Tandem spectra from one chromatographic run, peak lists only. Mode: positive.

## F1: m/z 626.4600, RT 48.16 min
> 50 %: [175.1329	227.2004]
10–50 %: [149.0233	157.1222	223.0627	233.1743	285.0090	299.0619	355.0695	359.0280]
≤ 10 %: [133.0861	159.1377	171.1381	225.0420	291.2162	307.2628	311.2940	338.3413]

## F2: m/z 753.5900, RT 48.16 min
> 50 %: [171.1378	227.2003	283.2627]
10–50 %: [175.1329	228.2038	255.2316	284.2660]
≤ 10 %: [157.1222	172.1414	199.1687	233.1746	285.2682	307.2630	413.2654	414.2692	418.3299]

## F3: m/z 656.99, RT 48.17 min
> 50 %: [175.1329]
10–50 %: [157.1223	176.1364	227.2003	233.1745	338.3408]
≤ 10 %: [159.1382	234.1778	282.2784	291.2161	307.2628	309.2270	319.3102	367.2696	447.2925	505.3349	563.3779	621.4156]

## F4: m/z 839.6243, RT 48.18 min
> 50 %: [117.0913	175.1330	227.2005]
10–50 %: [133.0860	149.0233	157.1224	228.2039	233.1745	255.2318	307.2629	389.2226	390.2263	445.2864	449.3388	450.3422	503.4001]
≤ 10 %: [199.1692	299.0616]

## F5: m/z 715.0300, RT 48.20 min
> 50 %: [713.5168]
≤ 10 %: [157.1223	175.1328	227.2005	233.1748]

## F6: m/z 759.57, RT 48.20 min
> 50 %: [171.1379	175.1328	309.2784	757.5418]
10–50 %: [157.1223	184.0732	227.2003	233.1745	285.0099	299.0616	307.2627	313.2734	355.0693	359.0276	394.2989	421.3481	621.4188]
≤ 10 %: [679.4580]

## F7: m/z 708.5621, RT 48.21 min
> 50 %: [227.2004]
10–50 %: [199.1692	228.2038	255.2316]
≤ 10 %: [59.0499	256.2346]

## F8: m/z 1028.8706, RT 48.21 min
> 50 %: [227.2004]
10–50 %: [199.1692	228.2037	255.2316]

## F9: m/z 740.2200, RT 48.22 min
> 50 %: [175.1331	227.2005	299.0615]
10–50 %: [157.1223	167.0556	171.1380	199.1694	225.0430	228.2042	233.1745	239.0950	285.0095	300.0622	307.2631	344.9760	359.0282	737.5021	738.5062]

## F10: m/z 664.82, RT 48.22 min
> 50 %: [174.9921	175.1328	227.2003	326.3412]
10–50 %: [157.1223	159.1381	176.1366	176.9888	233.1743	250.9998	252.9965	254.2478	327.3448	338.3413	359.0272]
≤ 10 %: [309.2276	367.2686	563.3743]

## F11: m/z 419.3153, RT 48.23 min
> 50 %: [149.0233]
10–50 %: [57.0707	71.0863	85.1018]
≤ 10 %: [72.0896	80.0501	150.0267]

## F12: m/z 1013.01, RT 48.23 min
> 50 %: [321.3147	338.3412]
10–50 %: [303.3042	304.3075	322.3181	339.3444]
≤ 10 %: [209.1898	212.2006	219.2106	221.2262	226.2162	233.2261	240.2319	247.2417	251.2367	254.2477	268.2632	282.2787]

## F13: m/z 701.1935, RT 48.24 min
> 50 %: [175.1328	233.1746	285.0094	299.0613	312.3259	355.0694	359.0280	364.8026	365.3036]
10–50 %: [149.0235	157.1223	223.0635	225.0430	227.2003	360.3235	361.3264	365.8045	409.2743]

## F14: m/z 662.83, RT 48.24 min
> 50 %: [174.9921	175.1329	227.2003	326.3413]
10–50 %: [157.1223	159.1381	233.1743	250.9997	254.2478	255.2316	291.2159	307.2629	327.3448	338.3409	447.2919	495.2669	505.3341	621.4181]

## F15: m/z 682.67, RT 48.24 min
> 50 %: [175.1329	303.3042	338.3413]
10–50 %: [149.0233	149.1325	157.1223	163.1480	227.2002	233.1745	304.3075	307.2628	321.3145	322.3175	339.3458	447.2916	505.3337	621.4182	679.4584]

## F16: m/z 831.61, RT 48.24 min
> 50 %: [175.1329	233.1745	307.2629]
10–50 %: [219.1742	225.0425	227.2006	291.2161	299.0601	303.3040	321.3133	338.3406	355.0704	409.2756	410.2722	413.2668	425.8259	441.2984	481.8164]

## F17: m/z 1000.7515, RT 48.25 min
> 50 %: [227.2004	255.2316]
10–50 %: [228.2038	256.2349]
≤ 10 %: [71.0862	73.0291	81.0705	85.1017	87.0446	89.0603	95.0860	109.1015	113.0601	439.2032	495.2642]

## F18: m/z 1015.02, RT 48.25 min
> 50 %: [321.3146	338.3413]
10–50 %: [303.3042	304.3076	322.3182	339.3445]
≤ 10 %: [209.1899	212.2006	219.2105	221.2267	226.2164	233.2267	240.2317	247.2419	254.2478	268.2631	282.2785	340.3481]

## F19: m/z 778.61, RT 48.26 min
> 50 %: [171.1378	309.2783]
10–50 %: [227.2002	285.0092	299.0613	310.2816	355.0694	356.0697	359.0278	360.0283	441.2971]
≤ 10 %: [172.1411	175.1329	223.0633	286.0098	300.0616	357.0677	361.0255]

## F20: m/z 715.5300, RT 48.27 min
> 50 %: [713.5170]
10–50 %: [175.1329	227.2005	715.5229]
≤ 10 %: [149.0233	157.1223	176.1362	233.1746	307.2627	338.3405	376.3185]

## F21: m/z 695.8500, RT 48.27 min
> 50 %: [360.3232]
10–50 %: [157.1225	175.1329	227.2004	228.2038	229.2068	233.1744	303.3036	321.3141	338.3408	357.3147]
≤ 10 %: [199.1690	255.2311	256.2353	339.3438	357.8139	447.2951	505.3324]

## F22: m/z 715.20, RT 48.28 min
> 50 %: [713.5166]
10–50 %: [175.1329	227.2003]
≤ 10 %: [149.0234	157.1222	233.1746	307.2637	338.3405	376.3187]

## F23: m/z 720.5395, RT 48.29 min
> 50 %: [175.1329	233.1745]
10–50 %: [157.1223	159.1381	176.1363	227.2003	291.2143	307.2628	338.3412	409.2745	410.2738	447.2929	505.3345	563.3762	621.4193	679.4593]
≤ 10 %: [149.0234	191.1429]

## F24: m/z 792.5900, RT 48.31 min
> 50 %: [175.1329	233.1746]
10–50 %: [184.0733	227.2005	241.2159	261.0365	291.2160	299.0606	307.2629	338.3416	391.2555	409.2738	410.2737	412.3575	426.3732	438.3926	455.3224	455.3985]

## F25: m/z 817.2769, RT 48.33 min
> 50 %: [175.1330]
10–50 %: [219.1747	227.2002	233.1746	285.0092	299.0613	303.3048	307.2628	338.3416	355.0697	359.0280	409.2737	410.2741	445.4035	462.4312	737.5032	795.5460	815.5662]

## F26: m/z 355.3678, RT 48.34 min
> 50 %: [57.0707	69.0706	71.0863	81.0705	83.0861	95.0861	97.1017]
10–50 %: [85.1018	97.0653	100.0761	107.0859	109.1016	111.0808	111.1172	114.0916	121.1014	135.1169	149.1325]

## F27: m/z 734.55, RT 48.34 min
> 50 %: [171.1379	283.2629]
10–50 %: [175.1329	227.2004	284.2662]
≤ 10 %: [157.1223	172.1413	199.1691	228.2035	233.1747	255.2319	328.2841]

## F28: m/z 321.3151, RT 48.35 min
> 50 %: [69.0706	81.0705	83.0861	95.0861	97.1017	109.1016]
10–50 %: [55.0551	57.0708	67.0548	71.0863	85.1015	93.0703	111.1170	121.1013	123.1171	135.1170	149.1321	321.3148]

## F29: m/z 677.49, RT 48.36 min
> 50 %: [303.3043	321.3152	338.3411]
10–50 %: [142.1225	149.1325	153.1273	163.1480	170.1537	177.1628	247.2418	304.3081	322.3169	339.3445]
≤ 10 %: [156.1381	167.1432	181.1592	184.1698	191.1792]

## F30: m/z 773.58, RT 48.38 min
> 50 %: [409.2744]
10–50 %: [175.1329	233.1747	299.0612	355.0701	359.0278	391.2629	410.2744]
≤ 10 %: [176.1366	184.0735	225.0424	227.1999	285.0099	291.2160	307.2628	338.3412	435.3658	438.3721]

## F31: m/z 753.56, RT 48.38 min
> 50 %: [171.1379	283.2628]
10–50 %: [227.2003	284.2660]
≤ 10 %: [157.1223	172.1413	175.1328	199.1693	228.2040	233.1747	285.2683	415.1429	418.3300]

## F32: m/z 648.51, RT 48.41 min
> 50 %: [227.2003]
10–50 %: [228.2036	312.3254]
≤ 10 %: [313.3286]

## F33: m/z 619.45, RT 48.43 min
> 50 %: [175.1328	239.1063	250.2524	264.2682]
10–50 %: [135.1168	149.0234	149.1323	157.1222	227.2001	233.1742	240.1099	265.2741	282.2790	284.2944	303.3042	321.3143	338.3410]
≤ 10 %: [247.2426]

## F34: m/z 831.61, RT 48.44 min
> 50 %: [175.1329	307.2628]
10–50 %: [199.1692	219.1741	227.2003	233.1745	255.2317	291.2153	299.0609	303.3040	308.2657	321.3144	338.3413	409.2735	410.2713	413.2650	441.2977	476.4436]

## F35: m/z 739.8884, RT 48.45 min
> 50 %: [175.1328	199.1691	299.0612]
10–50 %: [157.1222	167.0554	171.1378	200.1725	225.0427	227.2002	233.1744	239.0942	285.0093	300.0618	307.2630	344.9760	359.0278	679.4589	737.5026]

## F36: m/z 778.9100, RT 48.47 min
> 50 %: [171.1378	309.2782]
10–50 %: [227.2003	299.0615	310.2815]
≤ 10 %: [172.1411	175.1328	233.1741	285.0090	286.0094	300.0619	355.0695	356.0695	357.0662	359.0278	360.0285	361.0263	441.2969]

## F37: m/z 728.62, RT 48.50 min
> 50 %: [167.0338]
10–50 %: [175.1329	233.1737	393.2953	409.2747	410.2726]
≤ 10 %: [151.0283	155.0100	157.1225	168.0372	176.1362	227.2008	358.1943	447.3489	449.3979	621.4221]

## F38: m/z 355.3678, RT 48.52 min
> 50 %: [57.0707	69.0706	81.0705	83.0861	95.0861	97.1017]
10–50 %: [67.0550	71.0863	85.1018	100.0762	107.0859	109.1016	111.0808	111.1172	114.0917	121.1014	135.1169	149.1325]

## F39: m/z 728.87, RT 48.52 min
> 50 %: [167.0338]
10–50 %: [157.1223	168.0373	175.1331	233.1747	393.2957	409.2736]
≤ 10 %: [151.0282	155.0102	227.2008	307.2631	338.3408	358.1944	410.2736	449.3972]

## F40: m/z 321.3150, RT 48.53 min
> 50 %: [69.0706	81.0705	83.0861	95.0861	97.1017	109.1015]
10–50 %: [55.0551	57.0707	67.0550	71.0863	85.1019	107.0859	111.1173	121.1014	123.1170	135.1167	149.1328	321.3152]

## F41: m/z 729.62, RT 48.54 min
> 50 %: [167.0339]
10–50 %: [151.0285	175.1332	393.2964	409.2746]
≤ 10 %: [157.1221	168.0372	227.2006	233.1741	291.2149	299.0606	307.2633	312.3289	321.3112	338.3412	358.1947	410.2720]

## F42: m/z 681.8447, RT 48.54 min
> 50 %: [175.1329]
10–50 %: [157.1223	199.1693	227.2003	233.1746	291.2161	303.3042	307.2628	321.3147	338.3412	447.2927	505.3342	563.3768	621.4188	679.4599]
≤ 10 %: [149.1326	339.3458	359.0282]

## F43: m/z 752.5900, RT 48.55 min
> 50 %: [171.1379	227.2004	283.2628]
10–50 %: [175.1329	228.2038	284.2662	413.2658]
≤ 10 %: [157.1223	172.1412	199.1694	233.1746	255.2316	301.1410	307.2635	414.2686	415.1443	416.1463]

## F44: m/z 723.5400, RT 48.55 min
> 50 %: [175.1328	227.2004	233.1747]
10–50 %: [157.1222	176.1360	228.2040	307.2631	313.2732	338.3412	409.2732]
≤ 10 %: [159.1379	199.1693	291.2160	367.2687	389.2500	410.2726	505.3326	563.3753]

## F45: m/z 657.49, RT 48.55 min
> 50 %: [175.1328]
10–50 %: [157.1222	227.2004	233.1745	319.3105	320.3155	321.3149	338.3407]
≤ 10 %: [159.1379	176.1361	291.2164	303.3043	307.2625	367.2699	447.2915	505.3329	562.4816	621.4202]

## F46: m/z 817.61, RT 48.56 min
> 50 %: [175.1330	219.1743	233.1745]
10–50 %: [225.0430	227.2001	285.0092	299.0614	303.3041	307.2630	321.3143	338.3416	355.0693	359.0280	409.2740	478.3680	481.8169	737.5029	815.5696]

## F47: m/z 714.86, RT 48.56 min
> 50 %: [175.1329	227.2005]
10–50 %: [157.1222	176.1359	233.1747	291.2154	307.2629	338.3414	376.3189]
≤ 10 %: [149.0234	159.1382	173.1164	234.1768	299.0613	303.3027	309.2264	321.3142	679.4583]

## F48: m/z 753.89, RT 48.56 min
> 50 %: [171.1379	227.2004	283.2628]
10–50 %: [175.1329	228.2037	284.2661]
≤ 10 %: [157.1222	172.1412	199.1691	233.1745	255.2313	307.2620	413.2669	414.2680	415.1438	416.1462	418.3305	447.2916]

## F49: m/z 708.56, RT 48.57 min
> 50 %: [227.2004]
10–50 %: [199.1693	228.2038	255.2315]
≤ 10 %: [175.1329	200.1725	233.1740	256.2353	283.2639	299.2578	313.2739]

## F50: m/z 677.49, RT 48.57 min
> 50 %: [303.3043	321.3151	338.3413]
10–50 %: [149.1325	163.1480	177.1637	219.2097	304.3068	322.3173	339.3455]
≤ 10 %: [142.1226	153.1273	156.1384	170.1538	191.1792	205.1953	233.2260	254.2487]

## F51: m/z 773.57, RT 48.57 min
> 50 %: [409.2745]
10–50 %: [175.1329	233.1748	391.2630	410.2752]
≤ 10 %: [176.1360	184.0732	227.2008	285.0096	291.2153	299.0617	307.2631	338.3419	355.0709	359.0280	392.2651	435.3676	438.3716]

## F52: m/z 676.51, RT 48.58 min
> 50 %: [303.3044	321.3144	338.3416]
10–50 %: [142.1229	149.1325	153.1275	163.1475	170.1537	177.1639	205.1954	304.3073	322.3174	339.3447]
≤ 10 %: [156.1384	191.1796	219.2100	233.2258	268.2632]

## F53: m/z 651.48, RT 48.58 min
> 50 %: [227.2005	228.2038	312.3257]
10–50 %: [175.1329	229.2065	313.3289]
≤ 10 %: [157.1222	230.2091	233.1747	314.3331]

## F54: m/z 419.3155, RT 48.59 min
> 50 %: [149.0234]
10–50 %: [57.0707	71.0863	85.1018]
≤ 10 %: [72.0896	89.0603	150.0268	199.1692]

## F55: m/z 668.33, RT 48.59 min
> 50 %: [227.2005	228.2038]
10–50 %: [229.2064]
≤ 10 %: [148.0249	175.1332	230.2090	285.0092	299.0614	355.0698	359.0285	520.3002	521.3043]

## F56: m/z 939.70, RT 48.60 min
> 50 %: [239.1065]
10–50 %: [227.2004	240.1097	255.2316]
≤ 10 %: [228.2038	256.2349]

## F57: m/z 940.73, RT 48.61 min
> 50 %: [239.1063]
10–50 %: [227.2003	240.1095	255.2314]
≤ 10 %: [228.2037	256.2347]

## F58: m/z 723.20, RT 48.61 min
> 50 %: [175.1329	227.2004]
10–50 %: [157.1223	228.2037	233.1746	307.2630	409.2724]
≤ 10 %: [159.1379	176.1368	199.1690	291.2148	313.2731	338.3416	367.2695	447.2903	505.3340	621.4156	679.4535]

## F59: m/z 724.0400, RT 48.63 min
> 50 %: [175.1330	227.2005	313.2732]
10–50 %: [157.1224	199.1692	228.2043	233.1746	291.2139	299.2578	307.2628	389.2503	409.2735	447.2936	449.3989	505.3343	563.3769	621.4191	679.4603]

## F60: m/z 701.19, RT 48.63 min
> 50 %: [175.1329	233.1746	285.0095	299.0615	355.0696	359.0282]
10–50 %: [157.1223	223.0635	225.0429	227.2005	307.2629	312.3258	356.0705	360.0284	360.3235	361.3265	364.8026	409.2740]

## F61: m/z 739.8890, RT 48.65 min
> 50 %: [175.1329	227.2003	299.0613]
10–50 %: [157.1223	167.0554	199.1691	225.0426	228.2035	233.1746	239.0943	285.0098	291.2161	300.0617	307.2628	313.2733	344.9758	359.0280	737.5035]

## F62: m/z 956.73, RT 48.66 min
> 50 %: [227.2004	255.2316]
10–50 %: [228.2038	256.2349]

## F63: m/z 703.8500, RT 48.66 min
> 50 %: [175.1329	285.0093	299.0613	355.0698	359.0281]
10–50 %: [149.0234	157.1224	223.0636	225.0426	227.2005	233.1746	286.0097	307.2629	312.3258	356.0702	357.0681	360.0288	361.0262]

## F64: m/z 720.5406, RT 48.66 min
> 50 %: [175.1329	227.2004]
10–50 %: [157.1223	233.1746	307.2626]
≤ 10 %: [149.0233	159.1380	173.1175	176.1365	184.0733	291.2135	338.3419	409.2745	447.2928	505.3351	563.3763	621.4190	679.4605]

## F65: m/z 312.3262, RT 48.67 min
> 50 %: [312.3257]
10–50 %: [57.0707	69.0706	71.0863	83.0861	97.1017]
≤ 10 %: [55.0551	67.0550	81.0705	85.1018	91.0547	95.0860	109.1015	111.1171	121.1014	130.1592	135.1168	149.1325]

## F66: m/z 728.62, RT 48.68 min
> 50 %: [167.0338]
10–50 %: [157.1223	168.0372	175.1329	233.1747	299.2575	313.2736	358.1949	393.2954]
≤ 10 %: [151.0288	176.1365	227.2007	299.0591	300.2608	307.2627	314.2768	409.2743	679.4595]

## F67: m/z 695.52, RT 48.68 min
> 50 %: [175.1329	227.2004]
10–50 %: [149.1324	157.1222	228.2039	233.1746	291.2159	303.3044	307.2628	313.2738	321.3141	338.3411	360.3232	389.2496	447.2933	505.3346	563.3774	679.4600]

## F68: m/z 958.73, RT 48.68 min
> 50 %: [227.2003	255.2316]
10–50 %: [228.2037	256.2349]
≤ 10 %: [71.0863	81.0704	85.1018	87.0447	89.0602	95.0860	109.1015	229.2064	257.2368]

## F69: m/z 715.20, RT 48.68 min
> 50 %: [175.1329	227.2004	713.5170]
10–50 %: [149.0233	157.1223	171.1380	176.1363	233.1745	255.2322	291.2163	307.2628	309.2781	518.2851]
≤ 10 %: [159.1379	309.2270	338.3412	621.4188	679.4581]

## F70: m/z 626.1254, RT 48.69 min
> 50 %: [175.1329	227.2005]
10–50 %: [149.0234	157.1223	233.1745	285.0098	299.0614	319.1658	355.0695	359.0286	563.2288]
≤ 10 %: [133.0860	159.1379	176.1366	223.0636	307.2630	461.3037	563.3724]

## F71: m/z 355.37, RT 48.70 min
> 50 %: [83.0861	95.0860	97.1017	111.1171	303.3044	338.3412]
10–50 %: [81.0705	85.1018	100.0761	109.1015	111.0808	114.0916	121.1014	123.1170	128.1071	135.1169	149.1325	321.3145]

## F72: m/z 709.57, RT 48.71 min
> 50 %: [171.1379	227.2005	283.2629]
10–50 %: [228.2039	255.2318	284.2661]
≤ 10 %: [157.1223	172.1413	175.1330	199.1692	233.1743	256.2356	285.2698	299.2578	307.2635	313.2737	521.4570	522.4592]

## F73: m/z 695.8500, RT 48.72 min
> 50 %: [175.1329	227.2005	233.1746]
10–50 %: [149.0235	149.1324	157.1223	228.2040	299.2564	303.3046	307.2629	313.2741	321.3145	338.3412	360.3234	389.2502	447.2927	563.3793	679.4577]

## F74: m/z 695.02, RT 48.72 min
> 50 %: [227.2005]
10–50 %: [157.1223	171.1380	175.1329	228.2038	233.1746]
≤ 10 %: [176.1363	199.1693	255.2315	283.2628	284.2667	291.2165	299.2571	303.3052	307.2630	313.2738	321.3147	338.3413]

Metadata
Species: Theonella swinhoei
Mass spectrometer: Q Exactive
Preparation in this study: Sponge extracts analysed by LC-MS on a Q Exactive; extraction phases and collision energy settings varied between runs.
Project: Theonella swinhoei (white chemotype)
